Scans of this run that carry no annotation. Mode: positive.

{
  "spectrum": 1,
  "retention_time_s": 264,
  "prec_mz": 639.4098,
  "mz": [85.0950,87.0381,89.0534,121.0595,124.0762,133.0814,155.0954,165.0873,177.1085,199.1230,221.1363,243.1510,247.2037,265.1627,291.2313,636.3750,636.8975,637.4012],
  "intensity": [0.153,0.164,0.661,0.187,0.153,1.000,0.272,0.204,0.989,0.388,0.544,0.344,0.204,0.251,0.428,0.257,0.421,0.280]
}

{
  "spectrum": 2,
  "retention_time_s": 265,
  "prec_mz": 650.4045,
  "mz": [89.0536,133.0814,144.0725,165.0885,166.0869,177.1100,188.1013,210.1143,232.1268,254.1404,276.1557,291.2313,311.2005,333.2156,407.2036,451.2322,495.2593,650.4058],
  "intensity": [0.719,1.000,0.427,0.348,0.662,0.762,0.479,0.444,0.634,0.539,0.289,0.584,0.433,0.325,0.350,0.351,0.319,0.537]
}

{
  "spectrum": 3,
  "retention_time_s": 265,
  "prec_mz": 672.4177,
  "mz": [89.0538,133.0818,144.0729,166.0859,177.1096,188.1003,210.1147,221.1370,232.1279,247.2046,254.1408,291.2306,311.2005,333.2152,609.8463,669.3819,669.8867,672.4149],
  "intensity": [0.655,1.000,0.291,0.406,0.709,0.345,0.358,0.305,0.451,0.330,0.294,0.414,0.299,0.273,0.238,0.282,0.201,0.455]
}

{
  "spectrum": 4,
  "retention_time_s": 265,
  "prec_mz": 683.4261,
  "mz": [87.0380,89.0532,121.0595,124.0752,131.0659,133.0815,155.0958,165.0883,177.1089,199.1243,221.1363,243.1485,247.2036,265.1632,291.2304,680.4023,680.9256,681.4287],
  "intensity": [0.206,0.726,0.140,0.169,0.148,1.000,0.285,0.165,0.771,0.314,0.581,0.370,0.254,0.269,0.540,0.306,0.584,0.610]
}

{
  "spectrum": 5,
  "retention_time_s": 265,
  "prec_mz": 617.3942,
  "mz": [85.0946,87.0376,89.0536,121.0600,127.1434,133.0814,155.0962,165.0878,177.1095,199.1234,221.1362,243.1500,247.2045,265.1643,291.2311,614.3611,614.8867,615.3906],
  "intensity": [0.161,0.152,0.554,0.168,0.141,1.000,0.367,0.242,0.982,0.400,0.556,0.341,0.200,0.238,0.368,0.344,0.510,0.316]
}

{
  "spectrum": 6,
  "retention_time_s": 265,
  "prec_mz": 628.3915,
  "mz": [85.0948,89.0531,133.0817,144.0727,166.0860,177.1091,188.1004,210.1146,232.1280,247.2038,254.1412,291.2304,333.2152,407.2020,451.2316,495.2536,625.3598,628.3905],
  "intensity": [0.250,0.519,1.000,0.286,0.375,0.568,0.319,0.298,0.239,0.257,0.356,0.454,0.224,0.230,0.245,0.197,0.204,0.218]
}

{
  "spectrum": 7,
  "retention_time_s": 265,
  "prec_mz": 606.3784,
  "mz": [89.0537,133.0813,144.0733,166.0867,177.1100,188.1012,210.1141,232.1285,247.2041,254.1414,276.1536,291.2301,311.2006,407.2054,451.2294,495.2547,543.3050,603.3452],
  "intensity": [0.703,1.000,0.346,0.429,0.549,0.578,0.465,0.429,0.347,0.296,0.281,0.620,0.318,0.304,0.396,0.409,0.288,0.280]
}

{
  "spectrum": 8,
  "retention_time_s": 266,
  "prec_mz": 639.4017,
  "mz": [87.0379,89.0532,124.0767,131.0664,133.0818,146.0897,155.0959,165.0865,177.1097,199.1229,221.1361,243.1505,247.2062,265.1633,291.2293,636.3738,636.8978,637.4025],
  "intensity": [0.175,0.507,0.121,0.111,1.000,0.127,0.316,0.213,0.737,0.228,0.454,0.237,0.229,0.205,0.473,0.276,0.428,0.274]
}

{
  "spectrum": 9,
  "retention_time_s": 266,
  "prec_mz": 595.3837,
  "mz": [85.0956,89.0530,121.0601,124.0765,133.0817,146.0907,155.0957,165.0871,177.1095,199.1225,221.1356,243.1488,247.2053,265.1641,291.2313,592.3516,592.8705,593.3789],
  "intensity": [0.139,0.515,0.205,0.185,1.000,0.129,0.342,0.228,0.650,0.315,0.322,0.176,0.248,0.151,0.336,0.265,0.288,0.250]
}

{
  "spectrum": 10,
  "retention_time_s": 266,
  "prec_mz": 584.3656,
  "mz": [85.0942,89.0541,127.1440,133.0812,144.0735,166.0871,177.1098,188.1008,210.1143,232.1278,254.1427,276.1533,289.1871,291.2311,333.2143,581.3310,582.3322,584.3659],
  "intensity": [0.290,0.813,0.215,1.000,0.342,0.419,0.610,0.354,0.305,0.309,0.231,0.215,0.226,0.416,0.212,0.537,0.220,0.242]
}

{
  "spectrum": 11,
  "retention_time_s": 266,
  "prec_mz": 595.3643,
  "mz": [85.0947,89.0536,121.0598,124.0776,133.0819,155.0951,165.0882,177.1095,199.1223,221.1363,243.1498,247.2048,265.1607,291.2318,592.3500,592.8627,593.3743,595.3558],
  "intensity": [0.022,0.051,0.028,0.018,0.129,0.033,0.037,0.125,0.046,0.055,0.037,0.029,0.018,0.049,0.047,0.041,0.037,1.000]
}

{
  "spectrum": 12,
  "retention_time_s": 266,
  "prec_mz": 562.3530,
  "mz": [85.0949,89.0538,133.0815,165.0885,166.0868,177.1083,188.1010,210.1152,227.1237,232.1273,247.2029,291.2308,311.2037,371.2423,415.2334,451.2314,495.2614,543.4738],
  "intensity": [0.267,0.646,1.000,0.291,0.423,0.466,0.527,0.471,0.319,0.352,0.422,0.443,0.306,0.485,0.412,0.306,0.287,0.353]
}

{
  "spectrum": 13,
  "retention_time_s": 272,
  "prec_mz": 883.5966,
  "mz": [177.1102,879.6456,880.6508,881.5787,881.6310,883.5959],
  "intensity": [0.008,0.017,0.012,0.012,0.005,1.000]
}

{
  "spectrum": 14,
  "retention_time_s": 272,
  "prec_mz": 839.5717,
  "mz": [89.0531,835.6141,836.4932,836.6234,836.9926,837.5566,837.9810,839.5704],
  "intensity": [0.007,0.014,0.007,0.011,0.009,0.025,0.006,1.000]
}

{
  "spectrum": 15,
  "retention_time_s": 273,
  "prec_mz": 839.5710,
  "mz": [835.6141,836.6249,837.5475,839.5705],
  "intensity": [0.017,0.010,0.009,1.000]
}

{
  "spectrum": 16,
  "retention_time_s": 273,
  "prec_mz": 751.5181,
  "mz": [747.5660,748.9419,749.4434,749.5032,751.5181],
  "intensity": [0.007,0.005,0.006,0.018,1.000]
}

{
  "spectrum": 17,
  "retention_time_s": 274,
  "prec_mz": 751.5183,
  "mz": [133.0817,749.4974,751.5185],
  "intensity": [0.006,0.009,1.000]
}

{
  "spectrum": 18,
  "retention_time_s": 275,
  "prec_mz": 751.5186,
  "mz": [748.5751,751.5180],
  "intensity": [0.006,1.000]
}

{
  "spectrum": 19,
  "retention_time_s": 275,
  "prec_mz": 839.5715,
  "mz": [835.6169,836.6259,839.5706],
  "intensity": [0.020,0.010,1.000]
}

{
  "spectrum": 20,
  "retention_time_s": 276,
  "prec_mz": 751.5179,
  "mz": [751.5175],
  "intensity": [1.000]
}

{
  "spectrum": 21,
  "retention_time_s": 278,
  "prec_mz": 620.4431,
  "mz": [619.4399,620.4431],
  "intensity": [1.000,0.315]
}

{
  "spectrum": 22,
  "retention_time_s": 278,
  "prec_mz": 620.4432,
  "mz": [619.4398,620.4431],
  "intensity": [1.000,0.315]
}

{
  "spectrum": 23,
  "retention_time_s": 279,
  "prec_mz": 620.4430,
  "mz": [540.0049,620.4434],
  "intensity": [0.022,1.000]
}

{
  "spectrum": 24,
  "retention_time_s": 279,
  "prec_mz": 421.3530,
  "mz": [85.0942,89.0531,99.1110,113.1281,125.1288,127.1446,133.0816,151.0918,177.1088,183.2072,195.1212,221.1374,227.2354,239.1475,240.1515,271.2583,377.3242,421.3527],
  "intensity": [0.170,0.391,0.097,0.098,0.029,0.050,0.572,0.052,0.255,0.036,0.056,0.059,0.038,0.835,0.070,0.031,0.049,1.000]
}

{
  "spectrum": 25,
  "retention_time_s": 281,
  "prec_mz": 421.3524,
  "mz": [85.0951,89.0540,99.1113,113.1272,127.1435,133.0818,134.0860,151.0921,177.1086,183.2107,195.1220,221.1368,227.2363,239.1471,240.1504,271.2635,315.2894,421.3527],
  "intensity": [0.127,0.360,0.121,0.094,0.089,0.587,0.027,0.046,0.196,0.032,0.039,0.039,0.025,0.759,0.079,0.029,0.030,1.000]
}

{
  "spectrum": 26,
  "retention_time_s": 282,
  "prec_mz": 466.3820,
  "mz": [85.0951,89.0537,99.1106,113.1264,127.1443,133.0816,134.0838,177.1088,178.1112,195.1208,221.1366,239.1467,271.2616,283.1740,284.1766,315.2895,421.3516,466.3830],
  "intensity": [0.205,0.851,0.133,0.152,0.088,1.000,0.061,0.475,0.064,0.099,0.095,0.058,0.135,0.849,0.151,0.073,0.052,0.368]
}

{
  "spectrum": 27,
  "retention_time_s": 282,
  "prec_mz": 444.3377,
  "mz": [179.0654,259.0337,315.0971,333.1076,371.1602,389.1691,390.1721,444.3379],
  "intensity": [0.037,0.030,0.051,0.025,0.022,0.107,0.018,1.000]
}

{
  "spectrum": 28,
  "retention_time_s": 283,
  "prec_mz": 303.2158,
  "mz": [89.0174,145.0814,146.0840,173.0814,201.1470,202.1495,219.1557],
  "intensity": [1.000,0.990,0.093,0.024,0.191,0.032,0.036]
}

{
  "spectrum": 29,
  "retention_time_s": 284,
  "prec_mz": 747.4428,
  "mz": [389.1681,445.2327,446.2358,447.2402],
  "intensity": [0.025,1.000,0.275,0.052]
}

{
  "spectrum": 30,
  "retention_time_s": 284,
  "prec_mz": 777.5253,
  "mz": [133.0807,355.2815,356.2842,357.2844,389.1694,423.2522,445.2334,446.2350,447.2357],
  "intensity": [0.024,0.774,0.177,0.020,0.031,0.021,1.000,0.246,0.031]
}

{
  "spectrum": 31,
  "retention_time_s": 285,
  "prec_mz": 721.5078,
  "mz": [717.5493,719.4431,719.4880,721.5070],
  "intensity": [0.006,0.006,0.013,1.000]
}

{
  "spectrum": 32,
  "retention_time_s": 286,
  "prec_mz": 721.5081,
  "mz": [355.2831,718.5643,719.4247,719.4813,721.5076],
  "intensity": [0.006,0.006,0.007,0.009,1.000]
}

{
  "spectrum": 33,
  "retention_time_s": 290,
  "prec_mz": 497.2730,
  "mz": [89.0520,123.1151,133.0830,177.1101,283.1734,293.2221,395.1957,409.3035,435.3687,441.2075,442.2234,479.3936,480.3994,494.3584,495.2588,495.3317,495.3683,497.2723],
  "intensity": [0.028,0.014,0.032,0.022,0.035,0.012,0.010,0.028,0.018,0.049,0.017,0.087,0.048,0.010,0.013,0.009,0.013,1.000]
}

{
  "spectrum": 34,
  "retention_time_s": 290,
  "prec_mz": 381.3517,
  "mz": [81.0619,95.0805,105.0637,125.1282,133.0982,137.1287,145.0966,147.1135,149.1273,159.1139,173.1272,199.1441,227.1775,233.2245,255.2091,287.2697,315.3041,381.3505],
  "intensity": [0.049,0.047,0.043,0.035,0.074,0.045,0.203,0.147,0.044,0.115,0.057,0.041,0.035,0.037,0.075,0.045,0.050,1.000]
}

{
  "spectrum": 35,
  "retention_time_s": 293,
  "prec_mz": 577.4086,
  "mz": [337.1040,397.3484,398.3504,399.3523,415.3581,416.3629,574.3931,575.4141,577.4131],
  "intensity": [0.036,1.000,0.277,0.031,0.115,0.030,0.026,0.857,0.106]
}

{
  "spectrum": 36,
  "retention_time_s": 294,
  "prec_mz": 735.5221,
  "mz": [133.0805,176.1187,282.2824,302.8340,317.1630,337.1045,409.2868,706.3477,731.5112,731.5702,732.4337,732.5002,732.7663,733.4507,733.5121,733.7589,733.9317,735.5208],
  "intensity": [0.012,0.011,0.009,0.010,0.010,0.019,0.011,0.009,0.016,0.011,0.011,0.037,0.011,0.040,0.031,0.009,0.011,1.000]
}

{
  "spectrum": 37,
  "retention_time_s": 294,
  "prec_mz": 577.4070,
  "mz": [261.1091,264.1288,265.1352,337.1030,338.1016,355.2562,365.1256,366.1446,379.3354,397.3462,398.3494,399.3491,415.3509,574.3477,574.3951,574.4691,575.4102,577.4122],
  "intensity": [0.052,0.023,0.049,0.140,0.025,0.023,0.046,0.029,0.030,1.000,0.384,0.044,0.051,0.026,0.044,0.025,0.530,0.138]
}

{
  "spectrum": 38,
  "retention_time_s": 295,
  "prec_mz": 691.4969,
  "mz": [133.0815,171.0995,212.8812,261.1145,337.1041,358.2132,365.1331,369.3025,451.2662,671.4641,688.4689,688.5104,688.5688,689.3785,689.4293,689.4739,689.9333,691.4959],
  "intensity": [0.011,0.008,0.008,0.008,0.011,0.008,0.015,0.010,0.042,0.009,0.021,0.009,0.010,0.010,0.023,0.017,0.019,1.000]
}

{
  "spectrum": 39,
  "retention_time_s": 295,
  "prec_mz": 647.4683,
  "mz": [102.0613,195.0983,199.1259,209.1514,223.1457,271.1524,303.1603,337.1029,338.0984,488.3083,626.4651,644.2484,644.4410,644.5742,645.3511,645.4401,645.6099,647.4689],
  "intensity": [0.008,0.009,0.008,0.013,0.008,0.008,0.007,0.117,0.011,0.008,0.008,0.008,0.021,0.008,0.008,0.052,0.008,1.000]
}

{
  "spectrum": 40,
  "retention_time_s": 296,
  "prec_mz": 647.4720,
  "mz": [113.1301,213.1148,267.1755,305.2421,324.1520,332.1894,337.1027,338.0982,365.1444,375.2455,505.3088,626.4213,643.4402,644.4328,644.9651,645.4019,645.4464,647.4691],
  "intensity": [0.005,0.008,0.006,0.005,0.006,0.006,0.081,0.013,0.006,0.005,0.005,0.009,0.008,0.025,0.007,0.027,0.049,1.000]
}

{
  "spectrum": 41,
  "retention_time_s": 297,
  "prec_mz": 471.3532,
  "mz": [125.0534,143.0635,169.0826,209.1849,217.1596,285.2420,315.1499,383.3261,384.3333,425.3401,426.3474,433.3652,435.3498,453.3350,453.4035,454.3382,455.3412,469.3444],
  "intensity": [0.042,0.055,0.044,0.034,0.035,0.042,0.033,0.098,0.038,0.161,0.073,0.057,0.033,1.000,0.060,0.292,0.089,0.135]
}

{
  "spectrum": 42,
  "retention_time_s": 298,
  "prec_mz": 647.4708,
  "mz": [163.0914,166.0876,169.1219,195.0939,220.0167,281.2472,293.2798,337.1040,338.1074,393.2152,482.3667,604.2122,644.4088,644.4535,644.5164,645.3853,645.4503,647.4703],
  "intensity": [0.008,0.007,0.007,0.013,0.007,0.008,0.007,0.123,0.020,0.007,0.007,0.008,0.015,0.025,0.007,0.016,0.037,1.000]
}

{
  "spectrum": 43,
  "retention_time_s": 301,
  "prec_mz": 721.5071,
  "mz": [365.1369,366.1471,383.3088,387.2401,411.3294,434.2990,466.3257,507.3012,718.4283,718.5140,719.4376,719.4979,721.5071],
  "intensity": [0.008,0.007,0.006,0.006,0.007,0.008,0.006,0.005,0.016,0.022,0.015,0.028,1.000]
}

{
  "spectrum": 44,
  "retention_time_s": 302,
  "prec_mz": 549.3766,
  "mz": [161.0890,206.0807,209.0092,227.1358,251.1120,338.1010,413.3174,417.2350,472.6790,474.3730,475.2348,477.3165,510.3471,546.3409,546.4094,547.3602,547.4030,549.3770],
  "intensity": [0.008,0.012,0.008,0.012,0.009,0.008,0.025,0.010,0.009,0.008,0.008,0.008,0.008,0.016,0.068,0.135,0.034,1.000]
}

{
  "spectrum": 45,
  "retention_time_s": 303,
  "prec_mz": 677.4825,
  "mz": [215.1221,245.1347,337.1046,338.1091,339.1149,365.1346,366.1358,479.2816,512.4214,514.4052,673.4891,674.3377,674.3870,674.4808,675.3902,675.4431,675.8922,677.4796],
  "intensity": [0.035,0.026,0.231,0.066,0.025,0.487,0.076,0.027,0.029,0.039,0.030,0.023,0.023,0.106,0.056,0.096,0.042,1.000]
}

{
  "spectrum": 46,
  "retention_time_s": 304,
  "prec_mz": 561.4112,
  "mz": [99.0730,108.0822,115.0712,117.0857,137.1044,159.1405,166.1266,175.1285,176.1339,185.1205,204.1536,233.1721,262.1978,283.2869,558.3494,559.2847,559.3608,559.4122],
  "intensity": [0.086,0.339,0.096,0.371,0.286,0.081,0.285,0.292,0.157,0.083,0.238,0.317,0.130,0.081,0.187,0.128,0.744,1.000]
}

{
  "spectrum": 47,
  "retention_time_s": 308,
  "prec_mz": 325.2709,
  "mz": [81.0623,93.0685,125.1243,149.0496,149.9586,155.1387,161.0687,207.1327,221.0938,265.1399,268.1286,273.2484,279.2336,310.3174,311.2933,315.1770,323.1857,325.2674],
  "intensity": [0.081,0.076,0.110,0.067,0.081,0.090,0.093,0.064,0.084,0.084,0.058,0.067,0.090,0.070,0.076,0.061,0.174,1.000]
}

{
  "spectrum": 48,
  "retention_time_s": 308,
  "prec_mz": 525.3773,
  "mz": [80.0476,101.0534,165.1289,178.9783,221.1380,224.9840,275.1750,294.2221,301.2224,312.1989,486.3560,522.3772,522.6024,523.3200,523.3652,523.4495,523.5884,525.3742],
  "intensity": [0.034,0.050,0.059,0.036,0.054,0.097,0.036,0.043,0.034,0.037,0.046,0.094,0.094,0.055,0.226,0.052,0.078,1.000]
}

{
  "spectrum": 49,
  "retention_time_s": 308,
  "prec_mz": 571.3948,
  "mz": [98.0560,115.0699,156.0949,166.0851,185.1158,186.1198,237.2303,249.2187,337.1015,365.1463,372.3039,383.1932,489.2750,503.3251,568.3829,568.4139,569.3516,569.4017],
  "intensity": [0.058,0.107,0.052,0.075,0.242,0.093,0.054,0.070,0.122,0.102,0.054,0.076,0.061,0.063,0.110,0.073,0.203,1.000]
}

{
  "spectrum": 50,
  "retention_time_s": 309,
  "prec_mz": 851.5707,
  "mz": [137.1279,210.1238,233.1613,293.1813,436.2158,463.3194,464.3578,603.3278,620.4124,827.6581,847.4945,847.5766,848.5388,849.0268,849.5386,849.5849,850.0596,851.5723],
  "intensity": [0.036,0.038,0.037,0.038,0.031,0.031,0.030,0.031,0.032,0.030,0.059,0.089,0.131,0.127,0.222,0.248,0.031,1.000]
}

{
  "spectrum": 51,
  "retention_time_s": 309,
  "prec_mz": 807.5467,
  "mz": [311.2922,365.1364,453.1750,464.3346,477.3329,482.2886,493.3304,493.3604,803.4351,803.5609,803.9444,804.5149,805.0150,805.0759,805.5189,805.5533,806.0200,807.5434],
  "intensity": [0.029,0.033,0.025,0.022,0.023,0.026,0.031,0.030,0.024,0.079,0.021,0.419,0.255,0.026,0.165,0.169,0.057,1.000]
}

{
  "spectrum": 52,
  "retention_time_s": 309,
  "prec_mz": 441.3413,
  "mz": [83.0789,95.0804,131.0748,133.1024,147.1088,171.1152,269.2216,379.3345,397.3385,403.3265,421.3532,423.3232,423.3781,424.3347,425.3451,438.3251,439.3142,439.3701],
  "intensity": [0.189,0.233,0.161,0.197,0.201,0.209,0.169,0.237,0.197,0.185,0.169,1.000,0.189,0.422,0.237,0.173,0.506,0.341]
}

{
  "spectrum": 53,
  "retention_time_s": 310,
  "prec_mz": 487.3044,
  "mz": [76.0384,126.0395,139.0732,156.0980,175.0971,179.1315,239.1249,242.1451,329.3250,439.3633,443.3551,466.3885,484.3638,484.4003,485.2837,485.3461,485.3836,487.3083],
  "intensity": [0.073,0.078,0.070,0.103,0.078,0.090,0.073,0.070,0.075,0.130,0.070,0.163,0.075,0.140,0.095,0.762,0.657,1.000]
}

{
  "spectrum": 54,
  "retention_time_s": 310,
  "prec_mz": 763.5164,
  "mz": [87.0370,115.1052,117.0863,133.0828,166.1253,173.1511,175.1323,291.2341,337.1057,450.3341,551.3167,759.5236,760.4865,760.9875,761.4819,761.5241,761.9921,763.5179],
  "intensity": [0.033,0.028,0.089,0.038,0.039,0.026,0.038,0.032,0.030,0.033,0.065,0.088,0.522,0.414,0.217,0.182,0.062,1.000]
}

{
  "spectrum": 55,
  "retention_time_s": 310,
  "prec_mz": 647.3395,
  "mz": [119.0438,137.0053,137.1037,207.1749,212.1097,250.1145,257.2525,337.1037,338.1121,520.2665,527.3830,560.8548,562.3317,643.8883,644.4247,644.4597,645.4258,647.3419],
  "intensity": [0.017,0.023,0.026,0.017,0.019,0.042,0.017,0.257,0.031,0.019,0.017,0.020,0.017,0.020,0.027,0.026,0.165,1.000]
}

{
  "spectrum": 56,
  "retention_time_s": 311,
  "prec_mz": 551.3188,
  "mz": [151.0939,177.1058,311.3011,327.1472,449.2470,451.2804,452.2641,477.2484,478.2354,493.2381,495.2490,508.3921,531.3512,548.3498,548.4005,549.3016,549.3781,551.3207],
  "intensity": [0.013,0.014,0.012,0.014,0.026,0.013,0.012,0.046,0.014,0.022,0.015,0.011,0.013,0.039,0.018,0.157,0.062,1.000]
}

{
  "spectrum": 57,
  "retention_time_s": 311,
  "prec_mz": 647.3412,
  "mz": [99.1125,137.1017,175.1324,191.1031,221.1160,249.1058,250.1201,287.2693,319.2212,337.1054,338.0994,341.2805,527.3886,567.4429,644.4108,644.4672,645.4123,647.3422],
  "intensity": [0.021,0.028,0.015,0.014,0.017,0.017,0.036,0.015,0.017,0.244,0.028,0.018,0.023,0.017,0.033,0.024,0.062,1.000]
}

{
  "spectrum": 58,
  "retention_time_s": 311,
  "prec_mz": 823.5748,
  "mz": [133.0815,177.1070,365.1276,404.8659,584.3240,738.4633,806.5320,807.5656,819.4753,819.5782,820.4786,820.5836,820.6984,821.4539,821.5387,821.5798,822.0076,823.5758],
  "intensity": [0.018,0.019,0.036,0.017,0.017,0.018,0.016,0.017,0.024,0.095,0.023,0.070,0.028,0.026,0.045,0.056,0.020,1.000]
}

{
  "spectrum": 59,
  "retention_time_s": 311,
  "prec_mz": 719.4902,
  "mz": [105.0291,117.0896,177.1108,317.1709,337.1042,365.1339,443.2255,617.4223,652.0443,715.5001,716.4611,716.9630,717.0385,717.3890,717.4630,717.5083,717.9613,719.4945],
  "intensity": [0.024,0.025,0.027,0.024,0.022,0.031,0.024,0.021,0.022,0.037,0.539,0.582,0.023,0.031,0.366,0.209,0.097,1.000]
}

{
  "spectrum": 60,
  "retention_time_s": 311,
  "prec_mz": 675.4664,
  "mz": [89.0524,202.1684,213.1270,277.0711,285.2679,290.1831,313.2725,337.1072,365.1350,366.1323,401.2281,465.3243,503.4015,672.4337,672.4662,673.2815,673.4693,675.4651],
  "intensity": [0.022,0.020,0.014,0.015,0.015,0.014,0.014,0.114,0.165,0.016,0.017,0.018,0.018,0.037,0.046,0.017,0.067,1.000]
}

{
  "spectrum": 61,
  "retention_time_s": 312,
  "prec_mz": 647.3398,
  "mz": [163.1441,175.1333,185.1202,221.1321,291.2162,337.1030,349.1971,519.9626,527.3919,528.4124,567.4426,568.4606,643.8812,644.4022,644.4478,644.9394,645.4376,647.3400],
  "intensity": [0.010,0.010,0.010,0.012,0.013,0.203,0.011,0.012,0.020,0.010,0.015,0.010,0.014,0.020,0.035,0.010,0.055,1.000]
}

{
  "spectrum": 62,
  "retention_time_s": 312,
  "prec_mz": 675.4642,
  "mz": [89.0577,129.0485,149.0601,255.2359,276.1507,279.1989,337.1036,365.1332,366.1297,590.4371,592.4383,638.6011,672.4363,672.9336,673.4394,673.4804,673.9418,675.4662],
  "intensity": [0.027,0.019,0.019,0.021,0.021,0.016,0.086,0.134,0.032,0.022,0.025,0.020,0.236,0.199,0.175,0.154,0.036,1.000]
}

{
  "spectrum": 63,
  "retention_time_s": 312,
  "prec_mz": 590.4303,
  "mz": [108.0794,115.0726,117.0858,118.0909,137.1020,157.1201,166.1248,175.1289,204.1516,233.1766,234.1748,277.2161,320.2366,411.3650,429.3892,541.3928,587.4131,588.4151],
  "intensity": [0.112,0.042,0.260,0.035,0.090,0.048,0.122,0.313,0.107,0.108,0.039,0.039,0.032,0.087,0.034,0.034,1.000,0.404]
}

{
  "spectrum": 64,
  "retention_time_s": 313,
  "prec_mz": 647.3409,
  "mz": [89.0527,133.0818,166.1233,207.1018,291.1959,309.2776,335.2347,337.1051,527.3943,528.3945,567.4091,567.4464,568.4639,644.3796,644.4489,645.3853,645.4449,647.3411],
  "intensity": [0.006,0.013,0.005,0.006,0.006,0.009,0.005,0.083,0.020,0.010,0.006,0.022,0.011,0.008,0.023,0.011,0.026,1.000]
}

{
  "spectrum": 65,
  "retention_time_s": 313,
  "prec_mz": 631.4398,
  "mz": [99.0732,115.0788,137.1013,175.1280,197.1200,217.1011,225.1199,335.2153,337.1198,548.4164,592.3624,611.4434,627.3957,627.4526,628.4166,628.8970,629.4559,631.4409],
  "intensity": [0.013,0.013,0.013,0.018,0.013,0.016,0.014,0.013,0.019,0.022,0.013,0.013,0.016,0.021,0.079,0.016,0.123,1.000]
}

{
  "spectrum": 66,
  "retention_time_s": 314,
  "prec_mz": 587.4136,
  "mz": [101.0911,108.0801,115.0722,116.0748,117.0850,166.1238,175.1275,184.2065,204.1514,233.1739,291.2206,323.2029,405.1700,584.4072,585.3931,585.4304,585.4963,587.4133],
  "intensity": [0.048,0.116,0.031,0.029,0.079,0.020,0.037,0.020,0.032,0.061,0.023,0.020,0.029,0.074,0.075,0.102,0.025,1.000]
}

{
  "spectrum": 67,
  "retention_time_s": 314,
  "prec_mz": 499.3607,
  "mz": [113.1246,123.0772,125.0963,133.0833,141.0873,163.1052,176.9021,221.1879,307.2194,381.3067,479.4038,481.3599,483.3414,496.3257,497.2806,497.3788,497.8158,499.3592],
  "intensity": [0.010,0.008,0.006,0.009,0.007,0.008,0.006,0.008,0.008,0.007,0.007,0.017,0.010,0.025,0.115,0.064,0.007,1.000]
}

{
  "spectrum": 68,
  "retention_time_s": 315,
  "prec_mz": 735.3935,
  "mz": [133.0822,239.0972,261.1090,309.2767,337.1013,365.1335,615.4445,616.4465,633.4495,634.4589,731.4616,731.5175,732.4620,732.5325,732.9268,733.4631,733.5303,735.3954],
  "intensity": [0.011,0.011,0.013,0.025,0.014,0.021,0.024,0.012,0.021,0.014,0.012,0.037,0.018,0.073,0.011,0.041,0.031,1.000]
}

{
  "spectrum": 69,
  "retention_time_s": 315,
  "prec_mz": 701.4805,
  "mz": [177.1081,222.1141,227.1009,233.0734,309.2817,310.2730,365.1306,401.2379,407.2139,422.1269,445.2370,544.2713,681.5017,698.4678,698.5316,699.4720,699.9431,701.4816],
  "intensity": [0.006,0.007,0.011,0.011,0.007,0.008,0.008,0.006,0.006,0.006,0.006,0.008,0.006,0.021,0.015,0.042,0.024,1.000]
}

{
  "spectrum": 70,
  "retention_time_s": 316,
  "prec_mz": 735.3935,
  "mz": [163.0719,177.1075,221.1415,261.1048,293.2182,337.1079,338.1117,393.1996,615.4451,634.4664,655.5046,656.5142,731.5204,732.4612,732.5330,733.4899,733.5325,735.3944],
  "intensity": [0.013,0.013,0.014,0.023,0.014,0.076,0.016,0.014,0.036,0.019,0.017,0.017,0.039,0.012,0.057,0.036,0.029,1.000]
}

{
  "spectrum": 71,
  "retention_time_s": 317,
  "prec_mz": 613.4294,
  "mz": [117.0842,177.1091,223.0620,283.2606,295.2380,309.2177,310.2780,313.2830,355.0721,405.3663,426.3543,572.0018,603.1143,610.3314,610.4112,611.4060,611.9012,613.4285],
  "intensity": [0.011,0.009,0.017,0.008,0.009,0.008,0.013,0.008,0.009,0.009,0.008,0.008,0.009,0.016,0.017,0.049,0.033,1.000]
}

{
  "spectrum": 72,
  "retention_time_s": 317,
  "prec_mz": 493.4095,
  "mz": [89.0524,99.0743,123.1102,127.1408,133.0806,167.0662,177.1133,195.1188,283.1737,284.1803,359.2702,419.2337,435.3475,450.3689,455.3574,475.2981,491.3363,493.4070],
  "intensity": [0.788,0.174,0.203,0.198,0.918,0.213,0.300,0.353,0.923,0.280,0.198,0.343,0.174,0.213,0.193,0.473,0.652,1.000]
}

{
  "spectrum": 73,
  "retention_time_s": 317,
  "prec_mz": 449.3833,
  "mz": [89.0525,107.0651,133.0816,135.1214,141.1660,177.1084,178.1142,239.1488,299.3003,303.2358,405.3586,411.3600,429.3749,430.3717,433.3917,447.2809,447.3429,449.3833],
  "intensity": [0.513,0.143,1.000,0.150,0.114,0.498,0.104,0.619,0.117,0.135,0.163,0.355,0.612,0.111,0.111,0.114,0.228,0.974]
}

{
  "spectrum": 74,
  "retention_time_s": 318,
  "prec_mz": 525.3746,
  "mz": [89.0518,151.0735,189.1609,191.1768,199.1173,217.1609,245.1391,251.0522,325.1255,339.2872,465.3306,505.3686,522.3149,522.3898,522.5908,523.3591,523.5965,525.3752],
  "intensity": [0.015,0.007,0.010,0.008,0.007,0.007,0.008,0.014,0.007,0.007,0.010,0.007,0.010,0.021,0.021,0.329,0.013,1.000]
}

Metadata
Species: Homo sapiens
MS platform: maXis
Sample: material: skin; clinical group: healthy
Study: DrugMetabolism
Tags: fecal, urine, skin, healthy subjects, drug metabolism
